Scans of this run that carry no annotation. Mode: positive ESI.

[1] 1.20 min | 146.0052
70.9550(6) 75.1051(13) 86.0020(10) 86.9929(53) 90.9453(11) 95.0080(100) 95.9991(10) 104.0044(9) 104.0173(20) 105.0404(7) 108.9163(8) 108.9509(9) 116.9955(12) 118.9102(15) 119.9239(7) 123.9902(13) 125.0133(15) 126.0050(12)

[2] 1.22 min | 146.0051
72.9347(12) 86.0034(5) 86.9917(3) 88.9628(3) 89.9707(8) 90.9484(8) 95.0086(100) 95.9990(30) 96.9970(9) 104.0144(54) 105.0158(7) 107.9495(9) 108.9593(13) 116.0038(17) 116.9565(5) 119.9283(3) 134.9125(8) 136.9585(7) 140.9557(6)

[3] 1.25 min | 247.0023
78.9898(6) 87.9061(4) 91.0559(4) 97.0112(3) 99.0036(4) 107.0832(4) 109.9741(5) 124.9366(5) 124.9999(27) 125.9776(5) 126.9947(3) 140.9940(24) 141.0184(3) 141.9996(7) 143.0114(37) 143.9829(35) 144.0151(4) 144.9302(4) 152.9900(3) 153.8926(14) 157.0119(7) 159.0063(100) 168.9147(13) 168.9922(15) 169.1877(3) 171.9026(39) 171.9773(8) 186.9270(23) 186.9994(61) 189.9143(13)

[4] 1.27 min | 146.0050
71.9050(7) 76.9956(9) 77.9858(19) 86.9920(21) 87.8995(4) 88.9696(12) 90.9372(11) 91.0514(5) 95.0092(100) 95.9988(40) 96.9964(15) 104.0129(52) 105.0132(9) 106.9487(9) 108.9575(6) 116.9098(11) 117.0151(8) 120.9661(12) 126.9789(12) 129.0307(5) 134.9211(10) 142.9476(6)

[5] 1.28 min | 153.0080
78.9985(52) 88.9764(13) 91.0294(7) 97.0065(100) 97.0634(5) 98.0098(8) 100.0107(17) 104.9551(7) 104.9945(10) 110.0229(8) 118.0132(17) 123.0066(19) 132.0168(14) 132.9442(13) 137.0189(11) 139.0020(10) 140.9793(49) 141.9717(20) 141.9891(40) 142.9802(10) 143.9639(9)

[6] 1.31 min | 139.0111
76.9643(6) 95.9974(11) 97.0066(100) 99.0002(4) 103.9494(6) 104.0162(7) 116.9643(7) 120.0206(3) 122.9687(18) 123.9763(16)

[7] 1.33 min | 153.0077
78.9940(22) 79.0190(6) 90.9462(7) 97.0075(100) 100.9334(5) 104.9537(14) 104.9962(18) 105.9174(9) 108.9865(8) 110.0195(20) 111.0219(10) 118.0158(15) 121.9999(9) 123.0087(8) 123.9741(6) 135.9406(6) 141.0150(31) 141.9846(10)

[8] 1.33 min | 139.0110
78.9954(34) 88.9902(13) 91.9882(17) 97.0074(100) 97.9956(13) 104.9566(19) 118.0173(34) 118.9837(17) 122.9515(8) 122.9698(14) 124.9827(14)

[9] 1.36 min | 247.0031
79.0181(5) 90.8995(11) 108.9133(4) 117.0117(3) 124.9750(3) 124.9994(16) 125.9744(4) 140.9953(26) 142.9785(3) 143.0116(55) 143.9816(18) 153.8935(34) 154.9443(4) 159.0070(100) 163.0744(7) 168.9174(12) 168.9877(30) 169.0136(5) 169.9367(4) 171.9055(35) 185.0076(3) 186.9311(23) 187.0004(38) 204.9392(8)

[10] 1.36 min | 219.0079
78.9951(8) 79.0185(11) 89.9970(5) 90.9463(4) 97.0070(22) 100.9414(6) 108.9883(4) 110.9852(4) 116.9652(7) 122.9842(6) 125.9185(5) 125.9716(5) 134.9570(25) 136.9329(5) 137.9307(5) 138.9503(7) 140.9967(13) 142.9785(3) 143.9274(4) 143.9815(60) 152.9645(26) 153.9168(4) 158.9524(6) 159.0054(100) 161.0022(4) 174.9826(4) 178.9442(6) 190.0136(4) 201.0032(4) 203.9835(4)

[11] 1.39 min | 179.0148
79.0205(8) 90.9460(8) 91.0474(11) 92.0571(4) 97.0067(11) 97.9963(6) 101.0027(100) 101.9978(5) 104.0141(6) 108.9603(4) 109.0131(6) 109.9974(7) 119.0067(6) 120.9261(6) 127.0069(6) 129.9272(4) 131.9076(6) 134.9557(13) 140.0082(21) 142.1720(5) 142.9748(4) 144.0103(3) 144.9897(5) 150.9377(5) 152.9647(30) 154.9375(3) 157.9728(3) 158.0056(4) 159.0069(56) 160.9841(3) 168.9633(6) 173.0184(7) 174.9873(7)

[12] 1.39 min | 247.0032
84.9612(5) 90.9021(7) 97.0069(4) 99.0133(4) 109.9772(10) 117.9351(4) 123.9533(4) 125.0008(18) 140.9947(24) 141.9877(3) 143.0117(25) 143.9825(42) 144.0572(4) 144.9794(3) 153.8924(13) 154.9713(4) 159.0059(100) 166.9985(6) 168.9169(14) 168.9919(16) 171.9045(13) 171.9811(5) 173.8985(4) 174.9802(3) 186.9276(36) 187.0017(50) 189.9147(6) 204.9358(7)

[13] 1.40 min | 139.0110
78.9935(58) 79.0187(12) 80.9931(8) 86.9920(7) 88.9915(7) 97.0060(100) 104.9560(14) 116.9576(7) 123.9771(6) 127.0017(7) 137.0205(6)

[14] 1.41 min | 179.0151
79.0197(14) 90.9479(4) 92.0585(4) 95.0866(5) 97.9905(6) 101.0022(100) 101.9246(5) 106.0091(6) 119.0089(5) 122.9190(6) 124.9459(3) 124.9645(4) 134.9546(17) 138.9659(6) 140.0120(7) 142.9724(15) 145.9884(5) 148.9971(5) 150.9502(8) 151.0241(4) 152.9634(19) 157.0065(6) 159.0061(26) 160.9861(9) 174.9815(8) 176.0017(3) 176.9919(6)

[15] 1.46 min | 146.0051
71.9585(15) 77.9876(34) 86.9855(18) 88.9692(9) 90.9469(20) 94.9927(23) 95.0069(65) 95.9994(100) 101.0348(12) 103.9246(9) 104.0158(99) 118.9646(10) 120.9602(16) 127.9632(8) 134.9200(23) 134.9389(12)

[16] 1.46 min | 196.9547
70.9553(14) 81.0165(9) 89.9717(12) 90.9478(11) 101.9509(9) 109.0047(7) 109.9728(8) 118.0320(12) 119.9310(12) 134.9575(100) 141.0013(18) 143.9816(15) 150.9572(16) 151.9879(11) 152.9644(32) 155.0235(7) 159.0137(10) 168.9633(8) 169.1169(5) 174.9646(12) 174.9833(14)

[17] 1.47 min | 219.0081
72.9345(6) 73.0436(3) 79.0200(9) 97.0055(6) 99.0017(7) 119.9333(6) 122.9869(5) 134.9575(22) 140.9966(10) 143.9839(30) 152.9644(7) 159.0056(100) 201.0004(5) 219.0119(4)

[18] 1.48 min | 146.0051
76.9934(8) 77.9862(8) 95.0086(100) 95.0705(5) 96.0001(65) 96.9941(11) 99.9967(12) 104.0130(48) 105.9124(9) 107.0022(8) 109.9638(7) 113.0202(14) 116.9106(11) 117.9065(7) 118.9444(8) 120.9206(10) 126.9605(8) 134.9538(4) 135.9240(6)

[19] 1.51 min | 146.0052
70.9559(43) 78.9779(39) 86.9909(89) 99.9854(47) 100.9380(21) 104.0110(100) 106.9769(45) 108.9315(34) 108.9583(43) 125.0114(45) 134.9207(35) 135.9244(54) 136.9170(52) 139.9232(22)

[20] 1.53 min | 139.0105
78.9977(34) 79.9905(14) 86.0020(13) 86.9858(26) 95.0615(10) 97.0070(100) 97.9955(15) 104.9575(11) 108.9903(13) 113.9466(14) 126.9796(14)

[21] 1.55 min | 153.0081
72.9982(9) 74.9290(12) 78.9532(11) 78.9977(18) 79.0208(11) 80.0147(16) 90.9760(11) 97.0066(100) 99.0128(12) 101.0150(22) 104.9589(19) 104.9827(24) 109.0121(26) 110.0171(35) 115.0159(19) 118.0171(12) 122.9654(13) 123.0068(11) 123.9780(10) 134.9435(7) 137.9269(16) 140.9790(36) 142.9906(7)

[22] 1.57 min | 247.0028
90.9028(13) 97.0085(4) 108.9121(4) 109.9772(6) 115.0124(5) 116.9667(4) 118.9100(3) 124.9668(4) 125.0019(21) 125.9727(6) 134.9574(6) 140.9956(20) 142.9729(3) 143.0101(52) 143.9824(34) 153.8930(12) 159.0071(100) 161.9923(8) 167.0079(4) 168.9150(23) 168.9903(15) 169.0865(5) 171.9053(18) 171.9818(8) 186.9281(35) 187.0021(63) 196.9389(3) 209.9404(4)

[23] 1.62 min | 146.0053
79.0213(28) 89.9376(10) 90.0014(24) 90.9467(39) 95.0077(100) 95.9986(24) 100.9406(18) 104.0129(66) 108.9176(18) 113.9535(26) 118.9253(13) 123.9893(15) 134.9024(27) 136.9144(15)

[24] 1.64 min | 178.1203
87.9979(4) 91.0537(100) 92.0568(5) 97.0050(4) 100.0746(7) 101.0033(6) 119.0489(23) 120.9501(4) 148.0041(7) 150.0772(3) 156.9728(7) 174.9842(8) 178.1234(32)

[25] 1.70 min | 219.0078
78.9927(5) 79.0228(3) 88.9923(4) 97.0003(4) 97.0140(8) 99.0034(18) 101.9873(5) 105.0298(4) 105.9649(6) 107.9525(4) 108.9893(5) 110.9829(4) 115.0197(4) 119.9328(3) 134.9518(14) 140.9954(23) 142.9738(5) 143.9819(39) 150.9508(13) 152.9668(20) 155.9643(4) 157.0099(5) 158.9781(5) 159.0060(100) 160.9995(9) 163.9969(5) 164.9652(4) 168.9494(7) 174.9836(5) 175.9975(6) 176.9801(3) 196.9609(3) 200.9984(5) 203.9913(6) 213.9703(5) 219.0076(34)

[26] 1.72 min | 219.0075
79.0488(5) 97.0052(4) 99.0028(4) 101.9200(5) 108.9547(5) 110.9858(4) 120.9805(4) 121.9118(5) 122.9817(10) 125.9741(15) 134.9563(18) 140.9983(13) 141.9895(6) 143.0143(3) 143.9816(53) 150.9483(7) 152.9458(4) 158.9730(5) 159.0069(100) 163.9910(8) 178.9444(4) 180.0008(5) 214.9329(6) 219.0073(10)

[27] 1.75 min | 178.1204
76.9974(5) 77.9855(6) 79.9659(5) 87.9492(3) 87.9930(5) 91.0531(100) 95.0076(11) 96.0057(3) 97.0050(17) 98.0030(3) 101.0022(10) 104.0198(8) 105.0134(7) 106.0110(9) 116.0044(4) 117.9991(9) 118.0191(5) 119.0480(23) 120.9415(5) 127.0057(7) 138.9638(6) 142.9714(5) 146.9995(3) 148.0022(15) 148.9632(4) 156.9728(6) 157.0017(4) 159.0085(15) 174.9841(32) 176.0031(3) 178.1217(16)

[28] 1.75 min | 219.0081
78.9945(3) 79.0217(9) 80.9885(4) 97.0064(7) 99.0014(6) 100.9415(4) 105.9212(4) 117.0128(8) 118.9247(4) 120.9840(5) 122.9891(5) 125.9727(5) 134.9543(7) 140.9951(25) 141.9893(8) 142.9738(10) 143.9823(21) 150.9539(4) 152.9683(13) 156.9934(4) 159.0051(100) 161.9330(4) 166.9984(4) 219.0113(12)

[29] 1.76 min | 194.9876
78.9956(18) 79.0231(12) 89.0601(11) 97.0074(77) 104.9940(4) 106.9856(31) 107.0090(10) 107.9809(12) 108.0414(10) 117.0282(19) 118.0447(7) 123.0062(47) 123.9778(24) 124.0068(12) 125.0027(43) 125.9859(15) 135.0051(6) 136.0493(8) 138.9986(9) 141.0159(26) 141.9845(11) 150.9995(26) 157.0119(78) 166.9931(77) 167.9971(16) 174.9828(6) 179.9677(8) 185.0039(100) 186.0015(9) 194.9904(23)

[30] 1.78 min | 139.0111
78.9947(25) 88.9915(11) 95.0314(10) 97.0077(100) 99.0026(9) 104.0150(12) 104.9591(15) 104.9939(8) 106.0150(10) 108.9839(7) 111.9927(7) 118.9802(9) 120.9789(9) 122.9710(24) 123.9772(14)

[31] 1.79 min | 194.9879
76.9625(12) 88.9861(13) 97.0059(75) 97.9720(13) 106.9893(27) 107.0110(46) 107.0488(14) 107.9818(8) 119.9607(5) 123.0055(47) 124.0065(16) 125.0190(9) 125.9904(8) 132.9690(8) 135.0465(11) 138.9992(16) 141.0138(81) 141.9606(5) 141.9879(15) 150.9667(6) 151.0030(34) 157.0120(100) 166.9502(4) 166.9936(56) 179.9677(16) 184.9854(16) 185.0059(45) 194.9894(13)

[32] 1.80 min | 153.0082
78.9955(48) 82.9836(9) 87.9054(5) 88.9490(5) 88.9936(8) 89.9689(4) 90.9815(8) 91.9911(16) 92.9465(7) 94.9718(7) 97.0078(100) 100.9430(9) 101.0142(21) 104.9578(8) 104.9954(18) 108.9910(20) 109.0134(7) 117.0207(8) 117.8935(7) 123.0081(17) 123.9775(6) 132.0148(12) 140.9808(21) 141.0202(27) 141.9742(3) 142.9939(5) 143.9676(7)

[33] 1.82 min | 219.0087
79.0197(9) 97.0058(14) 99.0020(10) 108.9580(4) 118.9292(6) 120.9804(3) 122.9857(10) 125.9473(4) 125.9734(8) 134.9571(14) 138.9843(4) 140.9946(14) 141.9941(7) 143.9813(29) 149.0207(3) 150.9544(4) 152.9651(4) 152.9922(4) 157.0064(9) 158.9503(10) 158.9780(7) 159.0052(100) 161.1291(4) 168.9468(7) 176.9648(3) 178.9520(3) 200.9961(8)

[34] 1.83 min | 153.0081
78.9939(20) 90.9464(14) 90.9790(12) 94.9739(9) 97.0078(100) 101.0123(16) 104.9748(5) 105.9657(5) 107.9296(13) 109.0121(14) 110.0206(8) 114.9932(9) 116.9900(7) 120.0224(13) 123.0040(16) 124.9848(5) 125.9395(5) 127.0011(7) 140.9778(23) 141.0233(10) 141.9866(13)

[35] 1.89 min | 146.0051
72.9356(15) 77.9853(29) 86.0053(100) 86.0317(24) 90.9474(70) 95.0081(84) 95.9976(88) 100.9411(10) 104.0142(58) 108.0078(55) 109.9681(28) 116.0080(34) 120.9347(25) 123.9635(11) 125.0129(44) 130.9628(24) 134.8997(19) 134.9142(40) 136.9153(23) 136.9354(24) 137.9212(20)

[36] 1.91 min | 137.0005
77.9874(64) 82.0745(8) 86.0023(29) 86.9963(39) 87.9203(11) 87.9969(7) 90.9820(7) 92.0584(7) 94.9792(10) 95.0084(100) 95.9973(70) 97.0033(15) 99.0056(8) 100.9773(13) 104.0134(48) 106.9993(7) 116.0051(31) 120.9122(7) 120.9700(11) 125.0107(8)

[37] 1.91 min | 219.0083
78.9987(4) 79.0169(5) 108.9810(3) 121.9117(3) 125.9711(8) 130.9371(4) 134.9563(7) 138.9977(5) 140.9957(19) 143.9817(30) 152.9665(12) 159.0065(100) 182.0301(3) 200.9981(4) 219.0121(7)

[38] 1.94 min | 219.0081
78.9985(7) 90.9833(9) 97.0091(11) 120.0016(5) 120.0251(3) 122.9841(5) 125.9713(8) 134.9562(9) 140.9961(21) 141.9913(4) 143.9818(47) 152.9714(5) 158.9572(10) 159.0073(100) 169.9371(4) 177.0793(4)

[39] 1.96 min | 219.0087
99.0023(10) 125.9649(5) 127.1037(4) 134.9555(16) 137.9491(3) 140.9962(19) 143.9521(4) 143.9844(40) 150.9495(3) 151.9280(5) 152.9622(6) 159.0066(100) 176.9744(6) 201.0014(3) 219.0081(18)

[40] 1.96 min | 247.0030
90.9006(8) 97.0079(7) 97.9955(5) 108.9114(16) 109.9731(4) 123.0044(10) 123.9628(7) 125.0008(31) 125.9725(4) 126.9254(8) 140.9487(5) 140.9955(18) 141.0182(17) 142.9659(4) 143.0107(40) 143.9800(35) 144.1046(3) 153.8916(37) 158.9819(13) 159.0083(100) 161.9926(4) 166.9212(3) 168.9197(44) 168.9903(20) 169.9094(4) 171.9043(35) 184.9899(6) 186.9275(65) 187.0036(84) 187.9246(5) 188.9271(3) 189.9134(11) 204.9379(15) 218.9533(8)

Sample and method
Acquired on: Maxis II HD Bruker q-TOF
This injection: run type: blank
Study: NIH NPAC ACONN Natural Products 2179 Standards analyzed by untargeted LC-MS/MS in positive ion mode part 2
